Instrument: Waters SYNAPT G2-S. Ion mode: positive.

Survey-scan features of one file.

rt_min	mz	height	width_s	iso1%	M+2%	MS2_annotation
9.15	84.952	7.8e2	2	-	-
9.16	273.166	9.5e2	13	-	-
9.16	301.075	9.0e2	26	-	-
9.16	217.101	7.2e2	13	-	-
9.21	268.964	3.3e3	4	11	103
9.21	144.975	7.9e2	4	-	-
9.22	206.969	1.1e3	5	-	-
9.22	272.959	1.0e3	4	-	-
9.26	299.110	1.7e3	4	-	-
9.30	261.107	1.9e3	4	-	-
9.30	191.138	7.0e2	11	-	-
9.32	280.095	1.2e3	7	24	-
9.34	285.129	9.6e2	4	-	-
9.34	191.139	6.8e2	2	-	-
9.36	373.223	1.8e3	5	23	-
9.39	316.248	1.2e3	4	-	-
9.42	213.142	1.5e4	4	16	1
9.47	218.150	1.1e3	4	-	-
9.52	163.069	1.6e3	6	-	-
9.52	105.026	1.5e3	5	-	-
9.53	261.107	2.9e4	4	14	2
9.53	277.081	7.3e2	5	15	-
9.63	227.122	9.6e2	2	-	-
9.63	239.086	7.5e2	12	-	-
9.66	283.150	1.3e3	7	-	-
9.66	243.155	6.7e2	4	26	-
9.68	259.091	9.4e2	3	-	-
9.69	149.017	6.5e2	4	-	-
9.71	308.207	7.5e2	15	35	-
9.72	250.175	2.2e3	7	25	-
9.74	192.133	1.7e3	4	-	-
9.78	158.148	6.6e2	4	-	-
9.80	181.117	9.9e2	5	-	-
9.83	365.173	1.3e3	3	-	-
9.83	343.298	1.7e3	4	16	-
9.84	365.280	3.7e3	4	32	4	C19H38N2O3 [M+Na]+
9.84	259.092	1.5e3	4	13	-
9.84	343.295	1.4e3	4	15	-
9.84	381.255	7.0e3	4	18	10
9.84	343.190	8.6e2	3	18	-
9.84	289.218	7.1e2	2	-	-
9.85	240.229	5.0e3	4	19	-
9.90	343.174	6.5e2	4	-	-
9.92	249.182	1.8e3	4	-	-
9.92	113.956	1.3e3	85	-	-
9.93	288.289	1.3e3	4	-	-
9.93	289.177	2.2e3	3	13	-
9.93	305.151	9.0e2	4	19	-
9.96	158.148	4.5e3	4	12	-
9.96	244.261	2.6e3	4	20	-
9.96	381.181	1.1e3	6	38	-
9.96	200.232	6.8e2	4	-	-
9.96	173.074	6.5e2	1	-	-
9.97	288.252	6.6e2	3	-	-
9.97	325.213	1.8e3	4	-	-
9.98	365.207	2.0e3	4	21	7
9.99	326.217	6.7e2	3	-	-
9.99	100.949	9.0e2	38	-	-
10.02	97.961	6.7e2	10	-	-
10.05	172.164	2.3e3	4	14	-
10.06	288.288	4.5e3	4	22	-
10.06	214.249	2.4e3	6	18	-
10.07	344.281	8.6e3	3	18	3
10.07	611.263	8.9e2	5	30	-
10.08	271.186	3.8e3	4	15	-
10.08	627.238	1.2e3	4	-	-
10.09	230.244	3.2e3	5	14	-
10.10	244.261	3.3e3	4	24	-
10.10	228.265	2.6e3	5	-	-
10.12	304.284	1.0e3	3	24	-
10.13	432.245	9.6e2	4	32	-
10.14	425.142	3.3e4	4	21	9
10.14	409.167	1.5e4	4	20	3
10.14	105.062	2.8e3	4	15	-
10.14	387.184	6.2e3	4	27	3
10.16	255.154	1.8e3	4	11	-
10.16	191.138	9.9e2	6	-	-
10.17	299.182	2.0e3	4	24	-
10.18	171.132	1.0e3	4	-	-
10.18	217.101	8.5e2	1	-	-
10.21	373.188	1.0e3	5	-	-
10.21	228.264	6.6e2	6	-	-
10.22	411.146	8.8e2	7	-	-
10.22	257.116	7.8e2	4	-	-
10.23	395.172	1.3e3	4	24	-
10.26	241.881	6.5e2	4	-	-
10.30	209.149	7.2e2	12	-	-
10.31	245.076	6.7e3	4	-	-
10.31	307.131	6.7e2	3	33	-
10.32	149.017	8.5e3	4	11	2
10.32	163.033	1.7e3	3	14	-
10.32	121.021	1.1e3	3	-	-
10.32	307.134	6.6e2	4	34	-
10.33	246.079	7.1e2	4	-	-
10.34	289.219	6.5e2	1	-	-
10.36	172.164	7.9e2	4	-	-
10.37	267.154	6.8e2	4	-	-
10.38	269.170	9.2e2	4	-	-
10.38	299.182	1.0e3	3	-	-
10.43	376.263	6.4e3	4	26	6
10.43	327.009	9.7e2	6	-	-
10.43	348.992	2.6e3	6	9	103
10.43	250.997	2.1e3	6	-	-
10.43	252.995	1.5e3	6	-	-
10.43	476.178	1.5e3	5	35	-
10.43	398.246	1.0e3	4	30	-
10.43	176.983	9.1e2	6	-	-
10.43	329.006	8.0e2	6	-	-
10.44	98.977	3.1e3	6	-	-
10.44	174.986	2.5e3	6	-	-
10.44	460.202	1.7e3	6	29	-
10.45	785.307	1.4e3	6	37	15
10.45	769.332	1.1e3	6	49	-
10.45	352.986	7.0e2	7	-	-
10.54	350.256	2.7e3	8	30	-
10.54	252.120	1.4e3	4	24	-
10.54	623.411	7.3e2	2	-	-
10.55	645.420	6.6e2	5	83	-
10.56	269.098	6.9e2	7	-	-
10.56	623.404	8.4e2	3	27	-
10.56	214.122	3.0e3	4	-	-
10.56	215.122	9.4e2	8	-	-
10.57	601.392	9.7e2	3	78	-
10.59	579.377	1.1e3	4	67	-
10.60	535.347	9.8e2	3	53	-
10.60	325.213	6.7e2	5	-	-
10.60	557.362	1.2e3	2	69	-
10.61	285.203	1.0e3	3	-	-
10.62	523.185	7.8e2	5	40	-
10.64	507.210	6.4e2	5	-	-
10.64	329.231	2.4e3	4	21	-
10.64	272.292	7.1e2	4	-	-
10.65	97.961	7.9e2	23	-	-
10.66	141.977	8.9e2	16	-	-
10.69	409.288	2.0e3	5	26	11
10.70	371.329	8.9e2	3	-	-
10.71	374.328	1.6e3	5	27	-
10.71	393.313	1.3e3	5	25	-
10.71	304.299	3.3e3	4	27	-
10.71	268.261	1.8e3	5	-	-
10.71	372.314	2.2e4	4	19	-
10.71	316.322	1.0e3	4	-	-
10.75	258.276	1.3e3	6	26	-
10.76	272.293	1.2e3	5	21	-
10.78	397.167	6.9e2	2	-	-
10.78	209.186	2.2e3	6	-	-
10.79	213.180	7.7e2	3	-	-
10.81	399.153	7.4e2	4	-	-
10.82	377.171	1.3e3	3	21	-
10.83	239.158	1.1e3	3	-	-
10.85	241.174	1.1e3	4	-	-
10.87	285.202	5.5e3	4	18	-
10.88	301.177	1.1e3	5	20	-
10.89	329.231	8.0e2	4	23	-
10.90	186.180	1.2e3	4	-	-
10.90	307.248	8.6e2	5	-	-
10.91	327.216	7.4e2	4	28	-
10.92	239.087	8.1e2	6	-	-
10.93	100.949	1.2e3	81	-	-
10.93	301.075	8.3e2	7	-	-
10.94	353.211	1.7e3	6	-	-
10.94	191.174	7.8e2	8	-	-
10.94	337.237	3.2e3	5	20	-
10.94	507.231	8.0e2	5	29	-
10.95	516.254	7.0e2	5	-	-
10.96	309.182	6.9e2	4	-	-
10.97	293.208	2.0e3	7	21	-
10.97	285.093	1.9e3	6	-	-
10.97	209.186	1.1e3	8	-	-
10.98	167.064	7.0e2	4	-	-
11.00	186.180	2.8e3	4	13	-
11.02	105.026	1.2e3	5	-	-
11.02	337.106	3.4e4	5	16	2
11.02	149.053	5.5e3	5	10	-
11.02	435.206	2.5e3	6	26	-
11.02	353.081	4.4e3	5	17	10
11.02	357.241	1.3e3	5	30	-
11.02	298.346	1.0e3	3	19	-
11.03	451.181	2.2e3	4	25	-
11.04	118.058	6.6e2	6	-	-
11.05	253.139	1.1e3	3	21	-
11.05	597.248	9.1e2	4	30	21
11.07	307.188	7.2e2	9	-	-
11.07	581.272	6.9e2	5	39	-
11.07	191.138	6.5e2	10	-	-
11.09	288.215	9.4e2	6	-	-
11.12	186.180	1.5e3	5	-	-
11.12	332.332	1.8e3	4	30	-
11.12	387.276	7.8e2	3	32	-
11.14	229.082	1.5e3	3	19	-
11.14	239.087	8.4e2	3	-	-
11.15	839.322	1.1e4	5	45	-
11.15	823.347	8.0e3	5	48	15
11.16	818.392	3.2e3	4	54	-
11.16	288.219	1.2e3	1	22	-
11.16	783.352	7.4e2	4	-	-
11.17	841.327	1.9e3	7	-	-
11.18	354.287	2.3e3	5	26	-
11.18	375.217	9.9e2	4	-	-
11.18	283.187	8.0e2	10	-	-
11.19	175.127	1.3e3	4	-	-
11.19	103.068	9.4e2	4	-	-
11.20	359.244	1.0e3	4	35	-
11.20	239.088	7.2e2	8	-	-
11.20	320.920	1.5e3	4	-	-
11.20	428.898	1.5e3	5	-	-
11.20	434.889	8.2e2	4	-	-
11.20	322.918	7.1e2	5	-	-
11.20	210.945	6.8e2	4	-	-
11.23	430.895	2.9e3	5	7	93
11.23	318.923	1.1e3	5	-	-
11.23	208.948	6.7e2	5	-	-
11.24	314.342	1.9e3	4	19	-
11.24	322.181	1.2e3	6	-	-
11.27	227.197	7.3e2	3	-	-
11.27	332.332	8.5e3	4	27	2
11.29	402.363	6.8e3	4	24	-
11.29	283.262	3.1e3	3	19	-
11.30	400.347	8.7e2	4	21	-
11.32	251.162	1.4e3	4	-	-
11.33	149.017	3.1e3	3	10	-
11.33	273.108	3.6e3	3	24	-
11.33	249.180	9.6e2	14	-	-
11.36	124.957	9.2e2	22	-	-
11.37	141.977	8.3e2	6	-	-
11.38	227.197	7.0e2	5	-	-
11.38	241.175	1.2e3	3	12	-
11.39	284.331	4.2e3	4	19	-
11.39	270.099	7.2e2	4	-	-
11.40	372.351	2.5e3	4	29	-
11.41	397.168	9.3e2	7	-	-
11.44	255.190	7.6e2	4	-	-
11.44	315.196	7.3e2	6	-	-
11.44	271.081	6.5e2	2	-	-
11.44	200.196	2.5e3	3	14	-
11.45	299.218	7.8e2	4	-	-
11.48	111.084	9.9e2	3	-	-
11.49	327.079	1.6e4	4	16	3
11.50	326.379	6.3e3	4	26	-
11.50	479.282	8.9e2	4	-	-
11.51	349.062	1.4e3	5	-	-
11.51	435.218	7.0e2	3	-	-
11.52	397.165	8.2e2	2	36	-
11.53	451.191	7.7e2	2	-	-
11.53	301.075	7.5e2	8	16	-
11.56	322.180	6.9e2	6	28	-
11.56	307.093	1.8e3	3	-	-
11.56	175.010	8.1e2	2	-	-
11.56	397.167	7.6e2	24	-	-
11.57	416.380	6.9e2	4	39	-
11.57	309.183	6.7e2	2	-	-
11.58	239.088	8.7e2	29	-	-
11.59	275.108	9.4e2	3	-	-
11.59	421.347	7.5e2	4	-	-
11.60	437.322	1.2e3	4	27	12
11.61	296.294	1.4e3	4	31	-
11.61	285.093	1.2e3	5	20	-
11.62	399.363	8.3e2	4	31	-
11.65	289.153	5.2e3	4	18	-
11.65	98.977	3.6e3	4	-	-
11.65	267.170	1.8e3	4	17	-
11.65	211.105	2.1e3	4	-	-
11.65	155.040	1.9e3	4	-	-
11.67	284.294	8.3e2	15	-	-
11.69	235.166	7.1e3	5	23	-
11.69	365.139	6.2e3	4	22	5
11.69	249.182	2.6e3	6	21	-
11.69	381.114	1.6e3	4	-	-
11.69	163.069	8.1e2	4	-	-
11.69	161.090	5.5e3	4	12	6
11.69	133.058	1.6e3	4	-	-
11.69	177.121	1.3e3	3	-	-
11.69	287.197	7.7e2	5	-	-
11.69	176.114	7.3e2	6	-	-
11.73	587.378	6.9e2	5	93	-
11.74	275.109	2.5e3	5	21	-
11.74	209.149	1.2e3	6	18	-
11.76	360.366	1.3e3	4	26	-
11.76	587.385	7.5e2	6	25	-
11.76	342.375	7.1e2	3	-	-
11.77	543.354	2.2e3	5	51	-
11.77	565.367	1.9e3	6	52	-
11.78	283.078	1.8e3	5	22	-
11.79	521.339	2.1e3	7	60	-
11.79	457.299	1.8e3	4	25	-
11.80	430.396	5.6e3	4	23	3
11.80	311.295	1.7e3	4	19	-
11.80	479.280	1.4e3	5	42	-
11.80	495.250	1.2e3	4	-	-
11.81	499.324	2.1e3	7	60	-
11.81	105.062	1.6e3	8	-	-
11.81	490.811	7.2e2	7	-	-
11.82	980.638	1.3e3	5	67	20
11.82	297.217	1.0e3	5	-	-
11.82	468.795	8.2e2	6	-	-
11.84	477.309	1.4e3	9	50	-
11.84	876.565	8.2e2	5	37	24
11.84	832.535	8.2e2	5	-	-
11.84	468.799	7.6e2	6	-	-
11.85	355.227	3.0e3	6	23	-
11.85	936.608	2.8e3	6	37	14
11.85	377.210	1.8e3	6	-	-
11.85	118.058	9.2e2	8	-	-
11.85	257.188	8.4e2	6	-	-
11.85	467.235	7.4e2	3	35	-
11.85	446.782	6.9e2	6	-	-
11.85	255.132	6.8e2	2	-	-
11.86	365.139	2.3e4	8	22	3
11.86	381.114	6.6e3	8	24	11
11.86	892.578	5.2e3	6	51	18
11.86	163.069	2.3e3	8	14	-
11.86	105.026	1.4e3	8	-	-
11.86	832.539	1.2e3	4	42	-
11.86	556.291	9.5e2	6	-	-
11.86	393.184	8.7e2	5	-	-
11.87	893.580	2.8e3	7	32	6
11.87	577.220	2.2e3	6	37	15
11.87	561.245	1.9e3	6	24	-
11.87	788.509	1.1e3	6	42	-
11.88	848.549	6.2e3	5	45	16
11.88	325.213	3.4e3	7	21	-
11.88	312.363	1.3e3	5	-	-
11.88	400.383	1.3e3	5	19	-
11.88	962.453	1.2e3	8	-	-
11.88	869.481	6.9e2	5	56	32
11.93	804.519	6.9e3	4	40	13
11.93	357.173	1.3e3	35	-	-
11.93	825.451	7.8e2	4	40	-
11.93	371.189	7.1e2	20	31	-
11.94	760.491	2.6e3	4	41	11
11.94	978.428	9.0e2	6	55	-
11.94	761.490	1.5e3	6	20	-
11.95	203.102	8.9e2	4	-	-
11.95	277.178	6.6e2	4	-	-
11.96	716.460	1.1e3	6	48	-
11.98	505.194	1.2e4	4	21	11
11.98	489.219	1.2e4	4	22	5
11.98	395.211	1.1e4	6	21	4
11.98	467.236	9.4e2	8	-	-
11.99	399.255	2.6e4	5	16	2
11.99	421.239	1.1e4	5	21	4
11.99	437.213	6.9e3	5	17	7
11.99	299.161	5.9e3	5	7	-
11.99	484.263	2.8e3	6	33	-
11.99	225.108	1.3e3	6	-	-
11.99	199.068	1.2e3	5	-	-
11.99	225.087	7.0e2	5	-	-
11.99	576.425	6.5e2	4	42	-
12.00	351.101	2.6e4	5	18	8
12.00	163.033	2.2e3	5	-	-
12.00	177.085	2.0e3	4	-	-
12.00	121.021	1.5e3	5	-	-
12.00	532.395	1.4e3	6	45	-
12.00	672.430	8.8e2	6	44	-
12.00	161.090	8.7e2	5	-	-
12.02	335.127	6.5e4	5	16	2
12.02	149.017	1.8e4	5	10	2
12.02	488.368	1.8e3	5	32	-
12.02	276.051	1.7e3	5	-	-
12.02	91.047	1.4e3	5	-	-
12.02	415.074	9.2e2	5	-	-
12.02	278.047	6.5e2	5	-	-
12.03	313.235	2.8e3	6	14	-
12.03	444.339	2.2e3	5	45	-
12.03	449.295	1.7e3	4	22	-
12.03	427.312	1.6e3	5	-	-
12.03	269.207	1.6e3	6	22	-
12.03	465.270	1.2e3	4	23	-
12.03	329.210	1.1e3	4	-	-
12.03	315.180	6.7e2	7	-	-
12.05	405.267	3.8e3	5	24	-
12.05	383.283	1.9e3	5	28	-
12.05	377.212	1.7e3	4	20	29
12.05	271.152	1.6e3	5	-	-
12.05	227.123	7.1e2	5	-	-
12.06	361.237	2.8e3	4	24	-
12.06	317.210	8.8e2	5	-	-
12.08	219.170	1.0e3	4	-	-
12.15	277.212	8.4e2	8	-	-
12.16	388.397	2.2e3	4	32	-
12.17	153.107	8.1e2	15	-	-
12.17	574.314	6.5e2	3	-	-
12.19	317.115	2.1e3	5	-	-
12.20	255.171	7.2e2	4	-	-
12.20	149.017	1.5e4	5	8	-
12.20	121.021	1.5e3	5	15	-
12.20	93.026	7.0e2	1	-	-
12.20	301.140	2.1e4	6	15	2
12.20	163.033	1.5e3	6	16	-
12.22	273.183	5.1e3	3	21	-
12.26	191.137	1.5e3	5	-	-
12.26	271.188	8.0e2	3	-	-
12.27	252.156	1.2e3	3	24	-
12.28	790.582	9.2e2	4	56	-
12.30	340.395	6.5e2	5	32	-
12.31	746.552	2.5e3	4	32	10
12.32	723.450	7.1e2	6	-	-
12.32	702.523	3.3e3	5	35	14
12.36	703.524	1.3e3	5	34	-
12.38	658.493	5.3e3	6	33	7
